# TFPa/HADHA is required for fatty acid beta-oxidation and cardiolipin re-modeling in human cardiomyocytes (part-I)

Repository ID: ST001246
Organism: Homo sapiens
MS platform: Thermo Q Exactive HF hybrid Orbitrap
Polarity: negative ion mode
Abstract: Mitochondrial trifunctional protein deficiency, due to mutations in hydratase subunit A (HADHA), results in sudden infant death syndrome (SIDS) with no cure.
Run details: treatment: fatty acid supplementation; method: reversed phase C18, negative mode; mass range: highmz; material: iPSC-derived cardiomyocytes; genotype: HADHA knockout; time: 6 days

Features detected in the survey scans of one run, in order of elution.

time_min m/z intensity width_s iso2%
4.41 1757.082 3.5e4 2 -
4.41 1505.994 3.0e4 2 -
4.41 1769.077 1.4e5 3 -
4.41 1772.652 1.3e5 2 -
4.41 1693.098 1.1e5 3 -
4.41 1710.103 1.0e5 3 -
4.41 1871.073 9.7e4 4 -
4.41 1532.002 9.6e4 4 -
4.41 1534.011 9.4e4 2 -
4.41 1762.128 5.7e4 2 -
4.42 1694.098 1.1e5 3 -
4.42 1523.057 8.0e4 3 -
4.42 1684.390 6.4e4 3 -
4.42 1772.564 1.0e5 4 70
4.43 1793.791 9.2e4 3 -
4.43 1740.077 7.5e4 3 54
4.44 1394.978 5.9e4 3 -
4.44 1878.092 5.1e4 5 -
4.45 1631.043 7.0e4 2 -
4.45 1820.100 5.3e4 2 -
4.46 1763.160 3.5e4 2 -
4.47 1656.052 1.1e5 2 -
4.47 1393.976 4.8e4 5 -
4.47 1741.049 4.0e4 2 -
4.47 1825.139 2.5e4 2 -
4.47 1734.089 2.0e4 1 -
4.47 1548.068 1.1e5 3 -
4.47 1533.016 9.8e4 6 -
4.47 1478.049 4.0e4 2 -
4.47 1551.075 3.9e4 2 -
4.47 1483.015 3.2e4 3 -
4.47 1394.794 2.7e4 3 -
4.47 1557.119 2.5e4 3 -
4.48 1572.047 1.4e5 3 -
4.48 1419.991 1.2e5 3 65
4.48 1540.057 1.0e5 3 -
4.48 1695.062 1.0e5 5 -
4.48 1747.093 9.2e4 5 -
4.48 1251.752 6.1e4 2 -
4.48 1277.809 6.0e4 3 34
